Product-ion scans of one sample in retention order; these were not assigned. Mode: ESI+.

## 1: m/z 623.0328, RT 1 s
82.947 14
191.169 13
331.959 17
351.964 16
352.110 15
353.953 14
391.975 13
393.970 23
395.966 12
409.410 15
413.980 21
455.987 19
475.994 18
477.014 13
477.996 12
478.952 12
540.005 65
541.009 18
558.015 63
559.029 20
590.682 14
623.031 100

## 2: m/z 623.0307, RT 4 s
169.961 14
214.772 13
278.192 14
290.920 12
306.753 16
351.967 11
384.752 16
393.971 20
395.962 19
413.976 15
435.974 10
455.991 26
475.995 27
477.988 35
478.988 13
540.004 97
541.004 23
558.013 44
560.036 15
619.407 18
621.407 19
623.034 100

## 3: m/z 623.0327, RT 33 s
149.028 14
189.086 12
266.157 11
269.940 14
272.935 12
331.954 16
351.962 28
391.977 14
393.966 12
413.976 21
414.978 19
415.969 18
416.971 14
455.993 21
475.996 14
476.998 13
477.992 34
540.008 80
541.014 17
558.018 50
559.013 15
623.036 100

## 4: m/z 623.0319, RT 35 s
251.937 20
287.950 26
304.988 24
322.088 22
339.220 20
349.964 24
352.021 21
354.936 22
369.206 25
393.960 39
415.973 24
437.114 20
457.978 25
477.991 38
487.148 20
538.010 27
540.007 100
541.007 20
558.017 52
568.729 21
620.946 20
623.036 83

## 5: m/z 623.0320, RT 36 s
229.921 21
267.939 22
289.952 27
293.731 21
311.959 21
333.954 22
389.759 21
391.969 16
393.978 53
419.068 20
438.878 23
455.995 47
457.976 22
475.993 50
477.989 92
478.998 23
540.003 100
541.005 37
558.025 26
589.760 22
613.061 27
623.030 62

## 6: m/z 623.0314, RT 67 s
103.005 17
125.991 46
142.007 20
311.944 26
330.014 20
331.954 41
333.948 25
351.981 18
353.957 23
375.967 20
393.971 48
411.984 20
413.978 43
434.983 22
455.987 67
476.002 38
477.993 70
489.996 17
540.007 100
541.024 31
558.020 51
623.029 99

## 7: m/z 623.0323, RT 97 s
123.996 13
125.994 10
194.978 10
239.899 10
289.936 14
310.998 11
333.965 10
354.423 11
371.968 18
393.966 16
411.978 10
413.975 16
415.970 19
434.036 10
455.991 19
475.995 18
496.003 11
540.007 79
541.010 19
558.020 20
620.342 10
623.031 100

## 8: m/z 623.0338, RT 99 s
212.909 16
289.946 32
292.978 18
300.925 18
351.961 21
354.929 22
373.964 19
393.971 29
413.976 19
415.977 35
455.982 45
456.056 18
457.979 28
474.469 17
477.992 46
526.938 17
540.011 85
540.993 20
558.013 45
574.099 17
620.733 17
623.031 100

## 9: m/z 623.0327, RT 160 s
125.003 21
125.990 23
175.215 24
203.150 20
205.101 21
287.956 46
325.368 20
353.955 20
391.971 37
393.972 39
394.048 23
395.978 21
415.976 30
435.980 23
457.988 31
472.328 27
475.999 40
477.990 86
506.904 24
540.007 79
558.014 39
623.029 100

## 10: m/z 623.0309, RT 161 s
105.988 19
127.088 18
147.083 24
172.986 19
227.122 19
245.128 18
288.947 22
341.160 19
359.181 20
413.983 26
425.014 21
435.171 19
455.992 47
475.991 27
477.988 72
493.151 20
540.007 79
541.021 27
552.469 20
558.013 42
616.847 19
623.031 100

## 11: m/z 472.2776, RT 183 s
116.073 52
128.114 10
129.104 29
157.098 12
168.010 12
175.060 12
177.104 13
183.114 54
192.132 14
201.123 20
213.088 12
214.088 13
230.149 10
240.075 10
240.135 100
242.115 13
247.067 11
258.147 36
290.056 14
328.120 12
329.222 27
330.223 19

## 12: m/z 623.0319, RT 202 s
104.058 27
116.036 22
125.099 24
136.077 22
142.040 22
171.067 23
201.120 22
207.989 24
253.856 24
257.138 24
269.945 25
273.971 25
331.950 23
384.701 28
391.267 25
413.235 25
455.984 26
476.005 32
477.994 41
540.001 96
558.017 41
623.032 100

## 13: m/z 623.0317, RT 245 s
101.109 22
142.154 20
159.093 19
215.145 25
287.942 22
301.957 18
310.002 22
331.955 33
353.957 22
393.968 20
413.973 26
415.977 47
416.960 29
455.987 22
475.989 59
540.010 100
540.073 34
541.002 31
543.511 18
558.013 42
561.212 18
623.031 99

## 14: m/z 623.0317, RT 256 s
81.076 14
127.990 12
202.089 12
235.102 11
288.930 11
305.036 10
310.935 12
331.957 12
351.959 10
367.238 10
382.082 10
393.086 12
402.973 12
414.041 11
415.975 17
426.273 12
457.985 12
477.984 17
540.007 40
558.017 22
602.017 10
623.037 100

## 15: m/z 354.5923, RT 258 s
111.075 13
114.057 13
115.036 12
133.075 12
138.090 15
154.155 17
166.088 15
185.132 13
206.073 100
207.058 15
207.181 12
219.019 13
223.030 14
252.054 16
262.026 21
262.086 13
273.051 13
280.040 30
294.023 14
298.050 29
313.974 55
316.023 13

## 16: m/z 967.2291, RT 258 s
246.066 8
298.004 14
300.004 4
316.018 28
317.022 8
318.012 9
334.031 9
335.026 5
503.108 4
520.931 5
521.080 100
522.083 32
523.080 36
524.082 11

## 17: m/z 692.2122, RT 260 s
129.099 7
206.073 15
207.076 12
224.080 10
231.105 8
243.055 33
244.052 6
246.066 46
247.067 6
252.060 100
253.065 8
261.063 14
263.059 7
280.042 7
281.061 6
298.053 14
299.057 6
355.096 14
356.089 7
404.266 7
490.101 7
503.097 8

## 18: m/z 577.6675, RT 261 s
185.167 12
206.069 22
225.089 14
243.053 34
246.066 21
252.013 17
252.059 100
252.143 14
253.061 26
256.905 13
261.060 20
280.037 28
291.897 13
294.122 14
355.090 25
356.161 15
358.062 13
369.172 12
375.994 14
464.254 15
491.139 19
503.126 16

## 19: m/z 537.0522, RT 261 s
137.055 5
183.052 5
198.863 5
203.841 5
206.073 58
207.077 10
218.167 6
224.079 6
246.067 13
246.106 6
287.115 6
311.135 5
312.988 7
313.129 6
313.979 100
314.981 8
315.976 49
316.977 10
330.993 5
331.988 13
335.977 5
344.177 6

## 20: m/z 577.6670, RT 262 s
182.856 7
207.058 7
224.082 19
234.046 5
243.055 36
246.070 7
252.062 100
252.104 5
253.061 11
261.068 21
280.085 7
286.055 13
297.147 5
298.053 8
336.108 6
355.092 13
355.142 7
488.593 6
491.065 7
491.123 12
503.115 10
509.135 8

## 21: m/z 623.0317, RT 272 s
166.011 19
172.991 20
246.087 22
246.976 18
269.932 20
294.948 19
316.819 22
331.955 28
349.983 24
387.110 19
393.973 22
394.979 20
411.981 44
412.848 20
414.952 20
475.990 38
477.988 46
493.996 19
540.003 100
540.086 26
558.016 69
623.030 93

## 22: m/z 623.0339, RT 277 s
105.987 19
140.081 20
184.071 18
212.911 20
216.123 20
267.940 30
281.061 19
292.921 30
309.957 24
331.957 18
373.970 19
415.967 36
457.983 23
475.988 20
477.994 53
483.885 24
492.035 20
538.010 20
540.004 100
541.005 22
558.018 57
623.035 80

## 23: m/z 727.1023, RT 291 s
81.891 13
102.972 14
136.077 15
189.042 14
207.056 25
225.071 13
247.049 19
267.976 13
298.970 13
413.073 13
415.065 27
416.069 25
433.074 100
434.089 22
435.080 13
446.052 18
452.343 13
459.055 21
502.023 13
503.042 29
503.174 14
724.345 13

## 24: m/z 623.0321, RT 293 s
121.077 16
185.135 16
206.975 19
238.206 17
289.004 21
297.106 19
332.959 18
357.186 20
395.967 17
398.131 17
398.946 20
429.039 16
455.991 26
475.994 43
477.995 39
491.250 16
534.981 17
535.059 16
540.011 100
541.032 18
558.008 19
623.029 53

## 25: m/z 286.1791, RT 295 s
89.034 15
100.941 15
104.048 13
116.047 12
120.046 12
128.060 13
152.057 13
159.069 36
172.073 27
179.086 15
183.070 19
184.076 61
185.079 36
186.093 100
187.033 12
192.151 15
198.091 16
200.113 13
210.094 19
211.090 12
217.067 13
270.186 21

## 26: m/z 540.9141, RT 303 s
121.035 7
153.002 36
154.006 8
200.954 15
202.955 8
210.068 34
226.061 10
275.040 11
352.948 87
352.992 11
353.949 31
354.944 69
355.947 36
356.937 9
379.032 94
380.036 22
381.030 100
381.088 8
382.032 19
444.924 15
459.953 8
540.911 37

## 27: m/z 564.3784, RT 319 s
130.999 27
143.097 46
166.984 53
248.905 36
276.018 31
282.201 27
288.018 31
321.268 39
340.147 39
361.697 38
370.120 31
380.944 39
407.209 35
426.769 24
436.997 31
463.085 50
483.907 39
507.906 41
530.136 24
535.137 29
561.829 22
564.384 100

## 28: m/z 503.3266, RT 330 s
99.965 6
121.101 6
138.114 8
149.013 6
175.062 7
190.164 6
203.028 5
242.154 10
244.170 100
245.172 35
246.182 6
246.749 6
260.165 81
261.167 20
261.196 6
279.915 5
285.181 5
301.242 7
328.181 6
377.008 6
392.172 5
409.159 7

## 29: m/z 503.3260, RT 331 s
121.063 7
123.117 7
151.075 7
222.878 7
244.170 100
245.078 7
245.171 14
246.171 12
260.165 84
260.206 15
261.169 38
261.198 7
262.170 7
282.084 7
284.188 7
314.943 6
332.107 8
334.084 6
343.119 7
372.218 7
384.163 6
409.156 8

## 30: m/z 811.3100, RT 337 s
409.164 24
425.138 100
426.141 27
427.138 9

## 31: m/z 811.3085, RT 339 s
409.156 6
425.136 100
426.142 32
427.137 13

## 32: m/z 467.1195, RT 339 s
99.059 12
106.067 17
114.036 14
160.045 14
179.035 12
180.015 13
185.013 18
195.036 12
237.148 11
245.022 12
251.064 14
300.074 14
306.217 12
325.163 15
336.943 12
401.222 14
409.163 100
410.165 36
411.166 16
414.110 12
420.188 11
425.149 15

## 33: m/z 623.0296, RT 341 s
103.007 27
123.999 29
309.946 29
353.219 35
379.018 28
393.974 42
394.980 28
397.195 28
409.161 77
413.968 29
414.935 30
435.204 28
455.992 41
477.997 59
495.993 46
501.098 28
540.005 87
558.017 69
565.125 41
619.772 29
621.422 48
623.036 100

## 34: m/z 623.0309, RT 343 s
106.993 15
115.040 16
164.955 18
173.007 16
250.856 19
252.932 18
269.932 15
276.947 15
296.178 16
349.173 19
351.966 34
372.073 18
390.061 21
409.164 17
415.977 37
475.991 35
477.988 30
483.087 22
540.004 45
619.797 20
621.424 21
623.029 100

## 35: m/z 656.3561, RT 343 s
134.001 11
154.049 11
166.940 11
219.005 10
237.063 9
260.929 12
266.163 10
270.186 100
270.214 15
271.190 28
273.086 11
334.045 9
338.967 12
348.175 10
367.249 10
378.445 10
409.157 14
410.164 17
469.201 12
486.801 11
593.342 17
642.075 10

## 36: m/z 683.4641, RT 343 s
82.945 16
238.221 11
280.260 38
281.262 21
294.832 12
295.272 13
296.161 10
297.291 100
298.291 19
321.015 10
339.985 10
371.164 10
376.831 11
409.162 48
410.163 25
411.162 12
445.125 12
482.028 14
523.020 16
527.143 11
565.127 11
622.036 14

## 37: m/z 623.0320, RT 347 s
186.965 25
247.927 23
249.102 32
270.975 22
287.937 22
290.950 24
311.943 26
331.953 40
333.948 23
341.758 29
350.948 29
393.968 29
396.985 25
409.170 29
412.986 24
477.985 43
498.995 25
540.004 98
558.018 57
619.409 22
621.409 40
623.032 100

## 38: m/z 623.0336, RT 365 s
77.028 14
146.005 14
188.013 15
227.991 13
268.976 14
316.112 14
322.060 16
331.959 21
335.219 20
351.964 19
354.952 13
393.974 17
415.970 18
438.212 15
455.981 14
475.991 38
476.051 15
477.990 44
540.004 53
558.017 35
620.901 15
623.031 100

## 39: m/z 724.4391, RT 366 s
311.302 9
313.353 4
437.195 100
438.197 21
439.198 11

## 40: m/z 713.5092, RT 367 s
280.260 5
282.280 24
283.284 6
297.290 8
298.292 4
299.306 100
300.307 26

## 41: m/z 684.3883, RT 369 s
120.092 8
213.129 4
268.116 6
268.172 21
269.175 8
270.186 100
271.187 26
272.202 4
437.191 9
438.196 5

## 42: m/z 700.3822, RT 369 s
125.003 13
163.011 11
169.896 11
184.073 28
214.128 13
247.095 13
268.265 12
282.188 13
284.980 10
285.164 10
286.180 100
287.179 31
288.197 16
288.244 12
313.280 14
437.195 22
438.197 28
453.142 14
492.202 10
511.088 12
590.078 11
637.189 14

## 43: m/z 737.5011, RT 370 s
115.038 8
184.071 8
218.044 8
306.281 10
316.911 11
323.308 31
324.358 9
407.137 8
427.332 10
437.194 100
438.137 9
438.193 56
438.230 11
439.199 10
453.164 12
503.017 8
540.032 11
551.185 10
644.019 11
717.002 9
734.567 9
737.501 49

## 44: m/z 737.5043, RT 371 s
117.094 9
165.012 8
170.114 9
175.128 8
184.076 22
200.923 10
222.114 8
266.868 8
306.272 8
310.238 9
323.303 25
324.307 8
364.004 9
368.073 8
401.131 9
405.219 9
429.282 10
437.193 100
438.194 32
439.200 10
491.088 8
737.503 77

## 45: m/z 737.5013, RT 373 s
100.995 11
270.192 14
278.142 13
306.281 28
320.175 13
323.302 18
324.143 12
329.144 12
367.063 11
437.194 100
437.243 16
438.197 28
440.211 12
473.746 12
512.684 12
568.800 12
607.046 14
639.012 12
644.005 11
645.000 11
648.316 14
737.504 72

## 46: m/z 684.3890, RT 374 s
50.052 8
172.075 8
189.107 8
195.002 7
231.051 7
263.885 11
270.186 100
270.249 12
271.187 36
272.201 61
273.205 27
295.006 7
307.105 7
321.272 11
327.156 7
339.246 8
394.980 8
413.200 7
435.142 8
501.926 8
535.988 11
593.173 7

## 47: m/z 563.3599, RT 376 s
87.048 10
237.158 7
255.182 7
270.184 7
272.200 13
273.203 12
286.815 8
289.197 7
291.191 8
292.167 34
293.176 12
294.183 100
294.245 12
295.187 24
297.188 7
297.298 7
301.225 8
312.187 10
313.126 7
338.163 7
357.141 7
508.279 7

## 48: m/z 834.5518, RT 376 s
99.945 4
116.873 4
184.071 8
272.202 7
273.203 5
288.194 4
289.202 10
292.168 58
293.172 11
294.184 100
295.187 22
312.229 4
313.263 5
443.914 5
503.245 5
565.369 8
704.981 4

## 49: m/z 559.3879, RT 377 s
122.881 6
137.074 5
159.068 6
168.077 5
180.899 6
270.185 52
271.186 8
272.202 100
273.204 27
274.207 12
284.198 6
288.001 5
288.197 98
289.202 29
290.204 7
291.157 6
292.162 9
294.195 6
383.143 6
386.864 6
393.161 5
486.990 6

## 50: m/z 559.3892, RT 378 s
119.086 6
120.871 7
128.168 8
159.068 7
211.039 8
242.112 8
249.065 8
270.186 40
271.186 18
272.201 93
273.205 45
287.883 8
288.193 100
289.198 26
290.212 7
291.188 9
292.172 7
294.184 11
324.354 6
347.300 7
523.129 8
542.140 6

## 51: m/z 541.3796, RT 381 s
151.007 8
159.071 10
177.165 10
178.069 7
228.944 8
259.029 13
270.186 68
271.188 26
272.089 7
272.201 100
273.205 21
273.243 11
274.910 10
286.230 7
303.150 9
305.015 8
308.284 9
365.146 8
388.027 9
413.176 9
452.174 11
485.299 7

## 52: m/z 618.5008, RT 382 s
138.044 55
155.067 47
167.985 54
184.073 45
186.091 45
191.029 49
205.984 50
252.936 47
272.196 57
295.109 55
295.242 65
305.922 54
312.989 52
347.304 71
363.049 52
429.159 47
457.991 46
478.002 100
519.975 49
537.232 47
540.002 98
558.019 94

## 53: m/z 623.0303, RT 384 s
186.971 24
218.969 26
247.937 30
290.008 25
290.930 24
301.007 27
309.957 27
310.931 25
325.317 29
380.866 24
393.973 25
415.970 27
455.984 41
457.974 24
460.117 29
477.995 44
539.860 26
540.009 85
558.008 35
558.036 23
619.376 26
623.031 100

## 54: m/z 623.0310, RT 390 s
186.962 17
291.935 18
301.180 21
302.220 18
313.270 19
322.284 22
323.154 21
352.950 28
393.961 21
413.979 27
415.975 31
436.225 18
455.986 33
475.992 31
477.992 49
523.466 18
540.002 40
541.004 17
558.018 32
617.335 18
621.196 19
623.034 100

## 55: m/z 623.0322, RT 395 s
115.087 29
125.995 32
167.979 36
186.080 32
191.004 29
298.217 72
299.214 32
325.318 45
329.964 42
371.168 30
393.974 41
411.979 33
413.978 33
416.978 34
492.232 58
498.258 29
518.009 31
540.003 100
558.018 34
559.038 30
560.167 34
623.033 71

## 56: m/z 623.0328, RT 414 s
89.111 5
181.129 5
296.168 5
308.293 5
310.309 37
311.307 8
311.329 5
323.285 5
324.235 24
325.236 8
325.322 5
327.339 100
328.335 26
338.268 5
415.969 10
457.981 6
524.265 5
540.006 24
558.014 11
599.842 5
621.378 5
623.030 22

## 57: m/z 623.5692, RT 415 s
115.087 6
130.063 5
256.262 5
267.937 6
291.194 6
310.219 6
310.311 19
311.317 17
319.023 5
319.225 12
324.235 10
325.231 9
325.322 7
327.206 6
327.336 68
328.340 38
333.946 5
413.972 7
540.008 6
558.020 8
621.414 10
622.029 100

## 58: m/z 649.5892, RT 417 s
89.120 7
116.072 9
120.082 6
122.069 6
203.027 7
251.161 5
316.787 6
319.222 16
320.232 6
324.253 6
327.342 7
334.306 7
336.324 18
337.331 10
350.210 6
353.352 100
353.396 8
354.357 24
354.407 7
357.227 6
376.232 6
591.266 6

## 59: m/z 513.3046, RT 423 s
124.123 11
124.941 12
141.071 12
159.005 11
169.050 10
187.056 12
197.119 49
198.113 11
211.130 15
225.146 11
246.989 12
264.264 10
293.206 11
305.164 12
336.105 10
343.170 32
345.211 12
365.815 10
367.237 37
368.250 23
386.001 10
513.304 100

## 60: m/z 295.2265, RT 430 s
83.050 7
91.055 8
103.059 6
133.098 6
135.052 7
139.104 7
151.114 6
156.092 8
158.059 13
159.068 26
162.063 13
168.082 27
172.077 18
177.085 6
184.075 100
185.002 6
185.083 42
186.096 7
195.103 6
196.114 8
198.093 16
242.158 6

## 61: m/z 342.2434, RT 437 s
79.056 11
109.067 10
142.099 11
159.068 76
160.074 31
172.078 14
173.081 10
175.063 26
184.070 29
185.088 10
186.089 18
188.071 16
196.078 10
197.088 19
200.102 19
201.115 12
210.092 18
214.122 13
242.282 10
244.137 12
324.230 15
342.241 100

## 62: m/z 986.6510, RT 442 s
270.180 4
341.305 36
341.379 5
342.309 4
343.313 7
421.270 7
464.312 33
465.318 11
482.324 100
483.324 35
484.332 7

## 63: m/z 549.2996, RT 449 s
104.991 12
105.998 5
123.082 6
132.063 5
147.003 6
149.018 15
157.121 6
179.067 6
215.101 5
233.116 17
234.118 7
242.102 5
256.116 5
276.136 7
298.159 5
325.238 6
357.832 7
379.171 100
380.175 25
380.273 6
381.183 5
394.257 5

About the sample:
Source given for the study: Homo sapiens
Mass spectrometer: maXis
Study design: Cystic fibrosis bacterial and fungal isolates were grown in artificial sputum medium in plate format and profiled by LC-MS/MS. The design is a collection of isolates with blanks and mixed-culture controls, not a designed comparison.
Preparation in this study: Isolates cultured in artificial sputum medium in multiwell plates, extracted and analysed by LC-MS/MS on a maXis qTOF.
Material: culture
Medium: artificial sputum medium
Data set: CF Strains ASM Media
Tags: Cystic Fibrosis, isolates, pathogen
MassIVE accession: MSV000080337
